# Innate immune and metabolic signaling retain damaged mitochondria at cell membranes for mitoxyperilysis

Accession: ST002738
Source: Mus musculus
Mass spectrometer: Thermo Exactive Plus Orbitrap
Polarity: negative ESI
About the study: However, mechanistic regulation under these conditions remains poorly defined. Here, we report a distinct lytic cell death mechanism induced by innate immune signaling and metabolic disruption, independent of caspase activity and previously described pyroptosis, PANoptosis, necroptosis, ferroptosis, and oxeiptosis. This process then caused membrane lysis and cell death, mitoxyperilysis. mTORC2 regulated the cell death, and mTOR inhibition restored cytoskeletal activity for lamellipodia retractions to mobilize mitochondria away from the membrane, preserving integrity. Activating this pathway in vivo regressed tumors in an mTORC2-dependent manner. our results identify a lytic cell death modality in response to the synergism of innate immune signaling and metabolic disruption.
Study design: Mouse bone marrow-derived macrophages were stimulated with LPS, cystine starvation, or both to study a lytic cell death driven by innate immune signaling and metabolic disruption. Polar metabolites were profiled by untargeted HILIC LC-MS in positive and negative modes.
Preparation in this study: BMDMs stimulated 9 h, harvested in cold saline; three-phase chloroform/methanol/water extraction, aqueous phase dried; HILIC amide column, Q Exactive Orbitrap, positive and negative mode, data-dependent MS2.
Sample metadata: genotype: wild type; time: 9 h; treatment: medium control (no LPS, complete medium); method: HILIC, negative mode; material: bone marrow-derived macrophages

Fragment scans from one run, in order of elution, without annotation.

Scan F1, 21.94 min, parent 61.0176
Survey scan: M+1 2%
**dominant (above 60% of base peak)** 61.0176
**trace (below 5%)** 60.9881 60.9927

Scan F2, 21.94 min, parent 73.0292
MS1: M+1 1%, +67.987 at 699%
**dominant (above 60% of base peak)** 73.0291
**trace (below 5%)** 51.0741 55.5111 59.0720 65.4545 70.0773 70.5725 70.6776

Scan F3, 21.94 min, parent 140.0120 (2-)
**dominant (above 60% of base peak)** 78.9588
**minor (5-25%)** 140.0120
**trace (below 5%)** 59.0132

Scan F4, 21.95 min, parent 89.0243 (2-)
**dominant (above 60% of base peak)** 89.0244
**minor (5-25%)** 52.7945 59.0133 60.9925 64.2245 81.6599 91.6329 100.8114
**trace (below 5%)** 57.8012 66.4306

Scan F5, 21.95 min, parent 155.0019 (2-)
**dominant (above 60% of base peak)** 96.9696
**major (25-60%)** 78.9588 111.0089 138.0394
**minor (5-25%)** 52.6351 53.3315 53.8279 56.1682 57.7036 59.0133 64.9619 79.5200 80.3057 80.5672 83.2750 83.7387 86.2206 114.3058 132.6403 166.3888

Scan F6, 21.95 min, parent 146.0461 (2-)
**dominant (above 60% of base peak)** 102.0561
**major (25-60%)** 128.0355 146.0460
**trace (below 5%)** 57.1879 77.5357 79.7554 82.6714 91.6324 92.1272 135.7239 141.0734 160.6788 163.4691

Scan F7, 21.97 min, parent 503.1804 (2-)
**dominant (above 60% of base peak)** 196.0730
**major (25-60%)** 101.0244 221.0670
**minor (5-25%)** 85.7728 96.0090 119.1519 127.2224 132.4485 137.4649 179.0461 179.0560 214.0836 274.9736 292.3850 370.8493 460.7487 464.7889 498.1954 507.7300 517.0002 685.6398 829.0186

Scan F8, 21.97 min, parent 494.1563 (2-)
**dominant (above 60% of base peak)** 71.0134 83.2231 91.6331 119.0351 119.7607 152.1822 155.7738 157.8727 166.1730 173.9403 188.3454 207.6759 221.0675 230.0020 320.2371 347.0676 376.7922 888.0111 926.4651
**major (25-60%)** 81.1178 82.7436 85.8315

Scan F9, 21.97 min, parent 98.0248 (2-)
**dominant (above 60% of base peak)** 98.0248
**trace (below 5%)** 53.5593 54.4190 69.7588 70.0295 76.8100 79.9631 84.7371 93.3769 100.6804 110.3842 113.5072 115.2825

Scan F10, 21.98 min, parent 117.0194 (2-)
**dominant (above 60% of base peak)** 73.0292
**major (25-60%)** 117.0195
**minor (5-25%)** 99.0089
**trace (below 5%)** 59.0133 71.0499 99.9258

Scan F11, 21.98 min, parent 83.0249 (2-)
**dominant (above 60% of base peak)** 83.0249
**minor (5-25%)** 65.0140 68.0013
**trace (below 5%)** 52.1307 53.1390 54.4349 78.2411 80.8751 87.9348

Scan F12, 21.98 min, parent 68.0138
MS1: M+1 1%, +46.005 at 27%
**dominant (above 60% of base peak)** 68.0138
**major (25-60%)** 50.0030
**trace (below 5%)** 65.9980

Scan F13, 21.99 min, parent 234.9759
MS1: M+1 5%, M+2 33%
**dominant (above 60% of base peak)** 59.0133
**minor (5-25%)** 131.9728 175.9624
**trace (below 5%)** 195.2017

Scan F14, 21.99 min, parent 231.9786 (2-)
**dominant (above 60% of base peak)** 59.0133
**minor (5-25%)** 187.9889
**trace (below 5%)** 52.7510 54.1714 56.4438 56.6896 65.0094 68.3241 68.4508 70.0792 70.8880 91.6339 102.5039 115.3129 144.7602 185.1715 191.4293 202.1196 205.5041 210.0692 216.1945

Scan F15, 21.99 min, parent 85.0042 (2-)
**dominant (above 60% of base peak)** 85.0041 96.9454
**major (25-60%)** 57.4454 58.0523 82.6351 83.3559 89.5429 91.1711

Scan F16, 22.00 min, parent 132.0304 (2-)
**dominant (above 60% of base peak)** 88.0403
**major (25-60%)** 115.0038 132.0303
**minor (5-25%)** 71.0134 114.0197
**trace (below 5%)** 58.0293 58.1305 58.3867 59.0131 72.0087 76.0562 79.0493 82.9137 97.7670 121.7301 152.8709

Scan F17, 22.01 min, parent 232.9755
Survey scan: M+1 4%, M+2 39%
**dominant (above 60% of base peak)** 59.0133
**minor (5-25%)** 188.9858
**trace (below 5%)** 214.9142

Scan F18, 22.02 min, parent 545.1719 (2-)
**dominant (above 60% of base peak)** 113.0245 383.1201
**major (25-60%)** 89.0243 101.0244 119.0351 125.0245 161.0458 179.0563 221.0670
**minor (5-25%)** 85.0294 95.0138 131.0352 143.0351 323.0989 545.1731 707.2300
**trace (below 5%)** 83.0137 87.0086 97.0294 173.0457 384.1237 394.6437

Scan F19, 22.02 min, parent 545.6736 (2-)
**dominant (above 60% of base peak)** 89.0243 113.0245 119.0351 161.0457
**major (25-60%)** 101.0245 125.0244 179.0565 221.0670 383.1201
**minor (5-25%)** 85.0294 95.0139 131.0351 143.0352 323.0990 384.1239
**trace (below 5%)** 90.0275 97.0296 99.0088 102.0278 114.0280 149.0457 707.2299

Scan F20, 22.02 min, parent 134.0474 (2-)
**dominant (above 60% of base peak)** 134.0474
**minor (5-25%)** 116.0071
**trace (below 5%)** 51.7098 55.9619 60.3262 63.2526 65.3972 66.3100 67.2322 68.4617 68.5983 72.0168 82.4445 86.3897 92.1713 107.0251 107.0364 118.2707 122.1616 124.7482 128.1720 136.1728

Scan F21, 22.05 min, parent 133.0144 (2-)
**dominant (above 60% of base peak)** 115.0038
**major (25-60%)** 71.0135 133.0144
**minor (5-25%)** 72.9928 89.0243
**trace (below 5%)** 59.0133

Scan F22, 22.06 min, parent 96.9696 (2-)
**dominant (above 60% of base peak)** 78.9588
**minor (5-25%)** 96.9697

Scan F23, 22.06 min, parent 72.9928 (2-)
**dominant (above 60% of base peak)** 72.9928
**trace (below 5%)** 50.2602 69.3930 78.1826 80.9741 82.9902

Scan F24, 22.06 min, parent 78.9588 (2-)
**dominant (above 60% of base peak)** 78.9588
**trace (below 5%)** 63.9620

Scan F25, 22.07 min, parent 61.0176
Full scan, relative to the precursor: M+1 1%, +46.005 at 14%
**dominant (above 60% of base peak)** 61.0176
**trace (below 5%)** 60.9881 60.9926

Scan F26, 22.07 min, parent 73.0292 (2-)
**dominant (above 60% of base peak)** 73.0292
**trace (below 5%)** 50.1898 57.6754 60.0644 60.2489 60.7026 70.1105 89.6825

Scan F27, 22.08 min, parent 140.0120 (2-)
**dominant (above 60% of base peak)** 78.9588
**minor (5-25%)** 140.0120
**trace (below 5%)** 59.0133

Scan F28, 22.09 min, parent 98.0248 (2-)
**dominant (above 60% of base peak)** 98.0248
**trace (below 5%)** 51.9953 62.4483 68.7435 76.3413 78.8010 91.6337 94.4519

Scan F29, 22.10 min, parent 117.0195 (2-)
**dominant (above 60% of base peak)** 73.0292
**minor (5-25%)** 99.0088 117.0194
**trace (below 5%)** 59.0132

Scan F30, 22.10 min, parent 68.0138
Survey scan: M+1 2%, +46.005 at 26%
**dominant (above 60% of base peak)** 68.0138
**major (25-60%)** 50.0030
**trace (below 5%)** 65.9981

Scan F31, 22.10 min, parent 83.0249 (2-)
**dominant (above 60% of base peak)** 83.0249
**minor (5-25%)** 68.0012 91.6328
**trace (below 5%)** 62.0685 65.0141 71.1327 75.9494 81.0342 93.2973

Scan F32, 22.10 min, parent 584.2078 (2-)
**dominant (above 60% of base peak)** 196.0730
**major (25-60%)** 96.0091 101.0246 113.0359 179.0469 179.0557 214.0835 221.0670
**minor (5-25%)** 89.0243 99.0566 113.0246 119.0350 125.0247 154.0623 383.1211
**trace (below 5%)** 153.0675 161.0455 273.1641 339.1676 410.9887 623.0649 1113.7286

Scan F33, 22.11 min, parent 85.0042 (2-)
**dominant (above 60% of base peak)** 85.0042
**minor (5-25%)** 57.9929 91.6329
**trace (below 5%)** 52.1540 57.1744 69.1506 101.8391

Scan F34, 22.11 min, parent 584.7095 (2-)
**dominant (above 60% of base peak)** 196.0729
**major (25-60%)** 89.0243 96.0091 101.0244 113.0358 119.0352 179.0473 179.0560 214.0837 221.0667
**minor (5-25%)** 91.6338 99.0563 113.0245 125.0245 137.0358 161.0459 197.0764 383.1199 707.9774 858.2658 959.3246 959.4228

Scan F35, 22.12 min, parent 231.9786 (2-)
**dominant (above 60% of base peak)** 59.0133
**minor (5-25%)** 187.9889
**trace (below 5%)** 52.2668 58.6227 60.4362 64.4128 75.6824 78.9587 81.2372 87.8841 90.0222 92.4475 94.1476 133.7146 146.7208 150.7488 160.9719 165.7385 202.1196 208.2169 239.8722

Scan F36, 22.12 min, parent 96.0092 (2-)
**dominant (above 60% of base peak)** 96.0091
**minor (5-25%)** 51.1384 55.8726 58.3642 58.3901 62.6032 63.9283 71.7355 72.6827 77.9693 78.9588 83.7858 92.2060 104.7988

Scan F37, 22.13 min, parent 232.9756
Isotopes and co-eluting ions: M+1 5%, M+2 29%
**dominant (above 60% of base peak)** 59.0133
**minor (5-25%)** 188.9859
**trace (below 5%)** 144.9961 214.9149

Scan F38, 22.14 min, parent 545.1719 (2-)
**dominant (above 60% of base peak)** 89.0243 101.0245 119.0352
**major (25-60%)** 91.6323 113.0245 125.0246 161.0459 221.0669 295.5144 353.4870 359.2998 408.3139 486.6414 657.0748 885.1867
**minor (5-25%)** 126.5477 199.3086 200.8056 210.7986 234.1760 389.5581 642.0810

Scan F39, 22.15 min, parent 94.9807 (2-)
**dominant (above 60% of base peak)** 76.9698 94.9807
**minor (5-25%)** 79.9571
**trace (below 5%)** 61.1065 66.9358 67.0297 68.0137 71.3387 78.5257 84.0530 104.4757 108.7355 113.0289

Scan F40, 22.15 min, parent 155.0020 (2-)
**dominant (above 60% of base peak)** 96.9696
**major (25-60%)** 59.0133 61.7749 72.7686 151.0260 162.6688 172.5849
**minor (5-25%)** 51.9512 55.4873 69.5771 72.0828 72.5538 76.8094 78.8607 86.8197 90.4424 92.3861 96.9896 107.8541 112.9732 131.1242 132.1100

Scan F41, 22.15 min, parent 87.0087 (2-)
**dominant (above 60% of base peak)** 87.0087
**minor (5-25%)** 50.5468 51.5569 52.5658 53.3082 57.7825 65.6589 66.0224 70.2522 72.6488 76.4728 80.1475 84.9807 95.5262 100.1776 101.1107 104.0991

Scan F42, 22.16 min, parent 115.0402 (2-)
**dominant (above 60% of base peak)** 71.0135 71.0499 73.0404 115.0402
**minor (5-25%)** 53.0131 59.0134 66.3808 70.6235 76.1324 78.7888 79.2868 84.6444 87.4847 91.5787 91.6337 91.7301 97.0300 102.6890 117.2798

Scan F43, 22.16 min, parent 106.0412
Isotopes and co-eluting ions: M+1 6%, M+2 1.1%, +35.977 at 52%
**dominant (above 60% of base peak)** 106.0411
**minor (5-25%)** 64.0188
**trace (below 5%)** 54.3549 62.3380 68.8978 80.4895 83.3514 84.3767 94.5055 97.6964 101.8246

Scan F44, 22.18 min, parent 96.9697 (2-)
**dominant (above 60% of base peak)** 78.9588
**minor (5-25%)** 96.9696

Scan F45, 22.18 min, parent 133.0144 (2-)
**dominant (above 60% of base peak)** 115.0038
**major (25-60%)** 71.0135 133.0144
**minor (5-25%)** 72.9928 89.0243
**trace (below 5%)** 59.0133

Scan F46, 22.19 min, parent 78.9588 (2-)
**dominant (above 60% of base peak)** 78.9588
**trace (below 5%)** 63.9620

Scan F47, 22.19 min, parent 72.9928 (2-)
**dominant (above 60% of base peak)** 72.9928
**minor (5-25%)** 50.1425 56.6437 58.5417 59.1177 67.4207 68.3673 68.9875 71.3256

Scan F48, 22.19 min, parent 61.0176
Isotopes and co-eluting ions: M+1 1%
**dominant (above 60% of base peak)** 61.0176
**trace (below 5%)** 60.9881 60.9926

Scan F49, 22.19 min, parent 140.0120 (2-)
**dominant (above 60% of base peak)** 78.9588
**minor (5-25%)** 140.0119
**trace (below 5%)** 59.0132

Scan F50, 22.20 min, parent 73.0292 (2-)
**dominant (above 60% of base peak)** 73.0292
**trace (below 5%)** 53.0005 54.8862 58.0763 61.0039 63.3651 64.4994 68.1360 88.9944

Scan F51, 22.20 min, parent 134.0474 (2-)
**dominant (above 60% of base peak)** 134.0474
**major (25-60%)** 116.0072
**trace (below 5%)** 56.2993 59.4034 59.5927 60.4798 62.1035 67.5491 72.0168 72.7224 77.6633 80.9018 86.4721 107.0365 114.5029 130.8016

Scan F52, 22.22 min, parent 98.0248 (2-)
**dominant (above 60% of base peak)** 98.0248
**trace (below 5%)** 57.7688 59.3356 63.0514 65.0377 66.8895 70.0292 70.2612 74.6953 75.8394 85.1624 88.8391 91.6327 101.0524 104.5048 112.7069 115.6922

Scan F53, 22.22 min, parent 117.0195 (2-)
**dominant (above 60% of base peak)** 73.0292
**major (25-60%)** 117.0194
**minor (5-25%)** 99.0088
**trace (below 5%)** 59.0133

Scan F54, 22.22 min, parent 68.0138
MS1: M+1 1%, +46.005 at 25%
**dominant (above 60% of base peak)** 68.0138
**major (25-60%)** 50.0030
**trace (below 5%)** 65.9981

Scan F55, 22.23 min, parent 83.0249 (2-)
**dominant (above 60% of base peak)** 83.0249
**minor (5-25%)** 81.0344 91.6331
**trace (below 5%)** 55.0184 58.4087 68.0011 74.4164 74.8144 81.1566

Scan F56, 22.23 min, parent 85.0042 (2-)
**dominant (above 60% of base peak)** 85.0042
**minor (5-25%)** 57.9929
**trace (below 5%)** 51.3579 55.2858 64.7872 75.2344 80.1291 81.8155 94.8225 98.2784 103.2016

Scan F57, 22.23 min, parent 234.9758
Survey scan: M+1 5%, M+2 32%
**dominant (above 60% of base peak)** 59.0133
**minor (5-25%)** 131.9728 175.9627
**trace (below 5%)** 99.0541 154.1291 168.0252

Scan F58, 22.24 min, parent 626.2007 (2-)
**dominant (above 60% of base peak)** 91.6315 91.6340 119.0352 122.0975 134.8382 143.0646 144.2279 166.6145 206.1019 221.0671 227.7280 265.1673 395.0266 407.8438 423.4585 553.7660 565.9728 753.3056 916.5294 993.9403
**major (25-60%)** 107.0902

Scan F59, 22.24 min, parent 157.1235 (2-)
**dominant (above 60% of base peak)** 157.1236
**minor (5-25%)** 75.0085 97.0658 113.0974
**trace (below 5%)** 67.4344 71.7907 75.9020 91.6337 105.8581 119.7166 139.0767 163.3178

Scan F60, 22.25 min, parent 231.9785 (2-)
**dominant (above 60% of base peak)** 59.0133
**minor (5-25%)** 187.9891
**trace (below 5%)** 62.5890 65.1073 65.4887 74.4679 75.1934 79.5477 97.8212 100.0221 101.3029 120.6455 130.4332 130.6624 137.7794

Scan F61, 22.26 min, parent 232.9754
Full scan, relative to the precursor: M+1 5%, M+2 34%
**dominant (above 60% of base peak)** 59.0133
**minor (5-25%)** 188.9859
**trace (below 5%)** 144.9962

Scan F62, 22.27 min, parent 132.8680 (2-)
**dominant (above 60% of base peak)** 115.0038
**major (25-60%)** 71.0135 132.8680
**minor (5-25%)** 72.9928 89.0243

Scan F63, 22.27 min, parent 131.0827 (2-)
**dominant (above 60% of base peak)** 131.0827
**minor (5-25%)** 87.0449
**trace (below 5%)** 59.0133 72.0088 77.5669 81.3578 83.0614 83.1708 85.0655 87.0086 88.0403 114.0200 147.3312
